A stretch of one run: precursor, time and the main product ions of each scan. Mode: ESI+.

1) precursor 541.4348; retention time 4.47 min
100.077 130
171.150 88
331.081 105
383.331 47
425.338 78
524.404 65
526.410 48
539.324 46
539.360 53
541.433 999

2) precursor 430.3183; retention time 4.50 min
118.087 512
126.093 458
144.103 999
147.118 242
165.092 328
291.195 332
316.213 261
393.315 652
411.323 743
412.315 282

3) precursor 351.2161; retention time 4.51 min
107.050 47
121.101 55
123.044 56
161.134 65
189.095 69
191.109 47
286.187 70
334.238 55
349.198 162
351.217 999

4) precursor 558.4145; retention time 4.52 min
114.092 104
199.186 132
216.207 85
242.188 99
480.383 437
481.381 204
498.389 408
543.297 69
556.358 147
558.412 999

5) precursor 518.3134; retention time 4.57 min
101.060 16
382.242 45
400.250 99
401.254 28
418.260 48
502.295 17
515.405 31
516.292 27
516.413 17
518.315 999

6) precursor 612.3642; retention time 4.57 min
178.091 47
180.103 89
287.150 48
351.211 59
487.283 999
488.286 268
489.283 72
609.346 55
610.383 59
612.367 810

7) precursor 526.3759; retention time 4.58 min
114.092 104
140.145 37
199.182 101
216.209 56
467.389 66
480.330 32
508.364 33
524.356 61
524.408 61
526.378 999

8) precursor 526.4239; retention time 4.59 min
86.097 32
114.092 114
199.182 119
216.209 54
331.082 82
467.389 80
468.389 33
524.357 46
524.409 74
526.424 999

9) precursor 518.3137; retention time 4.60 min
180.102 39
259.205 40
382.240 50
400.249 83
418.270 46
499.299 55
515.406 44
516.296 76
516.410 64
518.313 999

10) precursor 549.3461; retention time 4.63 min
299.177 435
300.185 999
301.189 185
302.196 27
424.263 135
425.270 226
426.270 44
547.318 23
547.358 29
549.346 273

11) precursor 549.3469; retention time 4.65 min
299.177 514
300.137 23
300.185 999
301.188 160
424.265 106
425.268 193
426.273 78
546.336 25
547.340 30
549.345 291

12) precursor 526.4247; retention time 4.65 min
86.098 49
114.091 100
199.181 167
216.206 66
467.384 76
510.429 353
511.432 73
524.358 39
524.412 62
526.424 999

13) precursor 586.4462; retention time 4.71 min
142.124 109
244.239 72
286.250 61
293.214 54
508.413 283
509.418 96
526.425 243
527.429 91
550.421 64
586.445 999

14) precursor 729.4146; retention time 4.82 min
269.109 109
287.118 156
305.130 450
306.136 84
323.138 46
442.166 35
499.204 38
499.261 999
500.262 248
501.265 42

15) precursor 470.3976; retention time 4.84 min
100.077 67
156.139 176
185.165 75
230.223 88
298.239 999
299.244 155
452.387 98
453.374 496
454.376 195
470.398 738

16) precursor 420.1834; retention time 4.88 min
119.050 98
123.081 63
127.050 72
146.061 999
147.064 105
186.056 94
216.107 65
287.116 67
418.240 77
418.294 77

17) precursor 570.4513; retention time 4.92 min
142.124 105
287.145 80
394.295 518
395.306 181
412.311 179
413.318 52
552.438 824
553.444 198
568.359 75
570.450 999

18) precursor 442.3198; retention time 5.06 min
116.110 145
123.043 117
146.096 144
212.163 120
310.238 330
312.181 156
328.251 999
329.255 177
439.269 127
440.306 150

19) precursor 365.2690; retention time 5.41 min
81.074 64
105.069 79
121.062 57
133.096 58
149.100 63
164.082 63
167.073 58
208.137 62
363.221 71
365.268 999

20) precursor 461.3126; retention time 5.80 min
107.086 60
123.044 88
133.100 44
149.098 105
149.136 72
175.110 60
185.131 51
355.231 45
459.306 84
461.312 999

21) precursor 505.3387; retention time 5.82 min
81.072 39
91.057 39
107.089 67
133.100 48
209.081 39
291.164 42
487.319 42
503.289 41
503.339 80
505.340 999

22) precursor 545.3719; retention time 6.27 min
97.067 52
121.066 30
123.042 34
271.138 28
359.178 31
487.302 28
503.313 33
543.305 35
543.367 62
545.371 999

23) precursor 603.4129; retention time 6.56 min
95.088 31
133.101 28
139.114 28
155.110 30
188.039 24
193.085 40
223.091 32
253.143 28
315.196 28
603.412 999

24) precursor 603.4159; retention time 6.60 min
121.103 37
123.083 39
137.062 34
147.116 41
149.097 36
169.106 41
329.172 36
561.367 42
601.312 39
603.414 999

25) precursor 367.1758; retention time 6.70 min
95.086 77
107.086 87
111.046 60
125.062 116
165.094 102
237.113 72
347.263 576
348.264 190
365.165 65
365.272 999

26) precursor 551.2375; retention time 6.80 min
163.077 32
249.112 34
311.183 36
337.214 38
492.221 44
509.220 41
523.238 93
548.381 35
549.313 39
551.237 999

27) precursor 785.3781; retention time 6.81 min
123.042 79
395.188 52
415.200 64
783.467 79
785.378 999

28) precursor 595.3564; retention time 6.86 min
89.062 83
133.086 122
291.116 83
293.134 73
407.203 82
451.239 75
551.338 108
552.352 73
592.420 163
595.357 999

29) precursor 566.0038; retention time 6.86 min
89.060 122
131.077 109
177.116 110
295.122 93
407.199 112
529.322 297
563.322 85
563.995 194
564.340 216
566.007 999

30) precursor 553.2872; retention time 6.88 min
495.283 34
522.267 46
523.274 200
524.278 74
525.288 54
535.277 35
551.269 185
551.329 119
551.664 79
553.285 999

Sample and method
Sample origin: Ceratotherium simum simum
MS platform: maXis
Preparation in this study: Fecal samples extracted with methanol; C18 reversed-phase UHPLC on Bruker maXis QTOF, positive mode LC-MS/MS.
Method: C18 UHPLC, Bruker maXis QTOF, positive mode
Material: feces
Extract: methanol
Study: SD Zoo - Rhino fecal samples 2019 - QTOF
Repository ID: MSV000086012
